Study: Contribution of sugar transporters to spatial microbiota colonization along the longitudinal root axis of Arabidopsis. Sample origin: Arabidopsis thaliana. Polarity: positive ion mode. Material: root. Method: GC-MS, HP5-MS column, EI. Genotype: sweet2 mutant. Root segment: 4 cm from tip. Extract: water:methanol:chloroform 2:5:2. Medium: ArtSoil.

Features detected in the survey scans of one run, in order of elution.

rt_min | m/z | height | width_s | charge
9.27 | 179.0 | 2.3e3 | 1 | -
9.27 | 169.1 | 1.2e3 | 5 | -
9.27 | 227.0 | 5.8e3 | 2 | 1
9.27 | 100.0 | 3.1e3 | 2 | -
9.27 | 144.0 | 2.0e3 | 2 | -
9.27 | 186.0 | 1.4e3 | 1 | -
9.27 | 202.0 | 1.4e3 | 2 | -
9.28 | 205.1 | 2.9e3 | 2 | 1
9.28 | 292.1 | 7.5e3 | 1 | 1
9.28 | 189.0 | 6.8e3 | 2 | -
9.28 | 102.0 | 2.6e3 | 2 | -
9.29 | 190.0 | 1.7e3 | 2 | -
9.29 | 307.1 | 1.5e3 | 1 | 1
9.29 | 183.0 | 2.1e3 | 2 | -
9.29 | 191.0 | 1.4e3 | 3 | -
9.29 | 117.0 | 9.6e3 | 2 | -
9.29 | 101.0 | 8.0e3 | 1 | -
9.29 | 116.0 | 6.9e3 | 1 | -
9.29 | 118.0 | 2.3e3 | 4 | -
9.30 | 103.0 | 7.0e3 | 2 | 1
9.30 | 119.0 | 3.2e3 | 2 | -
9.30 | 145.0 | 1.3e3 | 2 | -
9.30 | 341.0 | 1.8e3 | 2 | 1
9.30 | 95.0 | 1.6e3 | 1 | -
9.30 | 88.9 | 1.4e3 | 3 | -
9.30 | 62.9 | 1.3e3 | 2 | -
9.31 | 222.0 | 2.1e3 | 1 | 1
9.32 | 86.0 | 2.2e3 | 3 | -
9.32 | 141.1 | 1.8e3 | 2 | -
9.33 | 285.1 | 4.7e3 | 1 | 1
9.33 | 174.0 | 2.2e3 | 2 | -
9.35 | 113.1 | 3.7e3 | 2 | -
9.36 | 241.1 | 1.0e4 | 1 | 1
9.36 | 256.1 | 5.5e3 | 1 | -
9.36 | 99.0 | 5.1e3 | 2 | -
9.36 | 255.0 | 4.7e3 | 2 | -
9.36 | 257.0 | 1.7e3 | 1 | -
9.38 | 245.0 | 9.8e3 | 1 | 1
9.38 | 143.0 | 1.9e3 | 2 | -
9.39 | 341.0 | 1.5e3 | 1 | 1
9.41 | 101.0 | 1.8e3 | 2 | -
9.41 | 115.9 | 1.2e3 | 3 | -
9.42 | 170.0 | 3.0e3 | 2 | -
9.42 | 129.0 | 3.0e3 | 2 | -
9.42 | 81.0 | 2.4e3 | 2 | -
9.42 | 155.0 | 2.0e3 | 2 | -
9.42 | 103.0 | 6.0e3 | 2 | -
9.42 | 191.0 | 2.0e3 | 2 | -
9.42 | 171.0 | 1.9e3 | 2 | -
9.42 | 205.0 | 1.5e3 | 2 | -
9.42 | 141.0 | 1.2e3 | 2 | -
9.44 | 193.0 | 1.3e3 | 2 | -
9.46 | 281.0 | 7.8e3 | 2 | 1
9.46 | 355.0 | 6.5e3 | 2 | 1
9.46 | 267.0 | 5.9e3 | 2 | 1
9.46 | 443.1 | 5.6e3 | 2 | 1
9.46 | 279.0 | 1.3e3 | 2 | 1
9.46 | 213.0 | 1.4e3 | 1 | -
9.48 | 225.1 | 1.9e3 | 2 | -
9.51 | 61.0 | 2.6e3 | 2 | -
9.51 | 105.0 | 2.5e3 | 3 | -
9.51 | 207.1 | 7.8e3 | 2 | 1
9.51 | 133.0 | 4.2e3 | 2 | -
9.51 | 171.1 | 3.4e3 | 2 | -
9.51 | 187.1 | 3.3e3 | 1 | -
9.51 | 93.0 | 1.5e3 | 3 | -
9.51 | 172.1 | 1.3e3 | 2 | -
9.51 | 230.1 | 1.3e3 | 2 | 1
9.51 | 86.1 | 5.9e3 | 2 | -
9.51 | 143.0 | 2.7e3 | 2 | -
9.51 | 153.1 | 2.5e3 | 2 | -
9.51 | 101.0 | 1.7e3 | 4 | -
9.52 | 157.1 | 8.4e3 | 1 | 1
9.52 | 81.1 | 8.3e3 | 2 | -
9.52 | 67.0 | 7.7e3 | 2 | -
9.52 | 68.1 | 3.2e3 | 2 | -
9.52 | 185.1 | 2.1e3 | 2 | -
9.52 | 139.0 | 1.8e3 | 2 | -
9.52 | 141.1 | 2.7e3 | 2 | -
9.53 | 155.1 | 2.6e3 | 2 | -
9.53 | 154.1 | 2.3e3 | 2 | -
9.53 | 240.0 | 1.7e3 | 1 | -
9.55 | 241.0 | 3.1e3 | 1 | 1
9.59 | 118.0 | 2.3e3 | 3 | -
9.60 | 89.0 | 2.0e3 | 3 | -
9.60 | 91.0 | 6.7e3 | 2 | -
9.60 | 208.1 | 4.6e3 | 2 | 1
9.60 | 99.0 | 2.4e3 | 4 | -
9.60 | 65.0 | 2.4e3 | 2 | -
9.60 | 217.0 | 1.8e3 | 2 | -
9.60 | 88.9 | 1.6e3 | 3 | -
9.60 | 90.0 | 1.3e3 | 2 | -
9.60 | 133.0 | 5.9e3 | 2 | -
9.60 | 306.1 | 5.8e3 | 1 | 1
9.60 | 116.0 | 5.1e3 | 1 | -
9.60 | 189.0 | 5.1e3 | 1 | -
9.60 | 117.0 | 4.3e3 | 2 | -
9.60 | 132.0 | 3.8e3 | 2 | -
9.60 | 103.0 | 3.7e3 | 2 | -
9.60 | 101.0 | 3.1e3 | 2 | -
9.60 | 114.0 | 2.9e3 | 2 | -
9.60 | 221.0 | 2.2e3 | 1 | -
9.60 | 174.0 | 2.0e3 | 1 | -
9.60 | 190.0 | 1.9e3 | 1 | -
9.60 | 191.0 | 1.7e3 | 2 | -
9.60 | 169.1 | 1.5e3 | 2 | -
9.60 | 172.0 | 1.2e3 | 2 | -
9.60 | 163.0 | 1.2e3 | 2 | -
9.61 | 278.1 | 8.2e3 | 1 | 1
9.61 | 85.1 | 6.1e3 | 3 | -
9.61 | 207.0 | 5.9e3 | 3 | -
9.61 | 216.0 | 4.4e3 | 2 | -
9.61 | 86.0 | 1.6e3 | 2 | -
9.61 | 102.0 | 1.6e3 | 2 | -
9.61 | 168.1 | 1.2e3 | 2 | -
9.61 | 173.1 | 1.9e3 | 1 | -
9.62 | 185.0 | 1.2e3 | 2 | -
9.62 | 84.0 | 1.5e3 | 5 | -
9.64 | 266.9 | 1.4e3 | 2 | 1
9.65 | 221.0 | 3.2e3 | 2 | -
9.65 | 215.1 | 2.2e3 | 2 | -
9.65 | 281.0 | 2.0e3 | 2 | 1
9.65 | 355.0 | 1.5e3 | 1 | 1
9.68 | 129.0 | 3.2e3 | 2 | -
9.72 | 141.0 | 6.2e3 | 2 | 1
9.75 | 157.0 | 2.0e3 | 1 | 1
9.75 | 115.0 | 2.1e3 | 2 | -
9.75 | 128.0 | 1.6e3 | 2 | -
9.76 | 101.0 | 2.1e3 | 2 | -
9.76 | 111.0 | 2.0e3 | 2 | -
9.76 | 217.0 | 1.2e3 | 2 | -
9.76 | 247.0 | 2.5e3 | 2 | 1
9.76 | 116.0 | 1.4e3 | 2 | -
9.76 | 86.9 | 1.3e3 | 7 | -
9.79 | 93.0 | 1.4e3 | 2 | -
9.80 | 136.0 | 1.5e3 | 2 | -
9.80 | 121.0 | 1.4e3 | 2 | -
9.80 | 108.0 | 1.3e3 | 2 | -
9.81 | 222.0 | 1.3e3 | 2 | -
9.81 | 221.0 | 4.5e3 | 2 | -
9.81 | 240.1 | 3.2e3 | 2 | -
9.81 | 281.0 | 2.3e3 | 2 | -
9.81 | 355.0 | 1.7e3 | 2 | 1
9.81 | 266.9 | 1.5e3 | 2 | -
9.82 | 117.0 | 7.5e3 | 2 | -
9.82 | 234.0 | 2.0e3 | 1 | 1
9.82 | 233.1 | 1.8e3 | 2 | -
9.82 | 306.1 | 3.1e3 | 2 | -
9.82 | 116.0 | 1.4e3 | 2 | -
9.82 | 307.1 | 1.3e3 | 1 | -
9.83 | 143.0 | 2.7e3 | 2 | -
9.83 | 111.1 | 5.2e3 | 1 | -
9.83 | 83.0 | 2.0e3 | 2 | -
9.83 | 219.1 | 1.9e3 | 2 | -
9.83 | 275.1 | 1.5e3 | 1 | -
9.84 | 303.1 | 2.2e3 | 1 | 1
9.84 | 95.0 | 1.7e3 | 2 | -
9.84 | 185.0 | 1.5e3 | 2 | -
9.86 | 400.9 | 1.5e3 | 2 | -
9.87 | 217.1 | 2.0e3 | 2 | -
9.90 | 204.0 | 2.1e3 | 2 | -
9.90 | 129.0 | 6.5e3 | 2 | -
9.90 | 203.0 | 4.6e3 | 2 | -
9.90 | 202.0 | 4.6e3 | 2 | -
9.90 | 293.1 | 4.5e3 | 2 | -
9.90 | 132.0 | 3.3e3 | 2 | -
9.90 | 102.0 | 2.6e3 | 2 | -
9.90 | 191.0 | 2.3e3 | 2 | -
9.90 | 294.1 | 1.8e3 | 1 | -
9.90 | 159.0 | 1.2e3 | 2 | -
9.90 | 100.0 | 8.2e3 | 2 | -
9.90 | 133.0 | 4.5e3 | 2 | -
9.90 | 320.1 | 3.6e3 | 1 | 1
9.90 | 230.0 | 1.6e3 | 2 | -
9.91 | 111.1 | 6.1e3 | 2 | -
9.91 | 172.0 | 1.6e3 | 2 | -
9.91 | 81.0 | 1.6e3 | 3 | -
9.91 | 116.0 | 1.4e3 | 2 | -
9.91 | 154.1 | 8.0e3 | 2 | -
9.91 | 89.0 | 4.2e3 | 2 | -
9.91 | 68.1 | 4.0e3 | 2 | -
9.91 | 67.0 | 4.0e3 | 2 | -
9.91 | 96.1 | 3.9e3 | 2 | -
9.91 | 168.1 | 3.6e3 | 2 | -
9.91 | 125.0 | 2.0e3 | 2 | -
9.91 | 170.1 | 1.5e3 | 2 | -
9.91 | 228.1 | 6.3e3 | 2 | 1
9.91 | 169.1 | 6.3e3 | 2 | -
9.91 | 82.1 | 5.4e3 | 2 | -
9.91 | 110.0 | 2.2e3 | 7 | -
9.92 | 173.0 | 1.7e3 | 2 | -
9.92 | 171.0 | 2.5e3 | 2 | -
9.93 | 142.1 | 3.5e3 | 3 | -
9.94 | 268.0 | 1.6e3 | 2 | 1
9.97 | 228.0 | 2.1e3 | 2 | -
9.97 | 128.0 | 2.6e3 | 2 | -
9.98 | 181.1 | 2.9e3 | 2 | -
9.98 | 156.0 | 2.9e3 | 2 | -
9.99 | 153.0 | 2.5e3 | 2 | -
9.99 | 238.0 | 2.4e3 | 1 | -
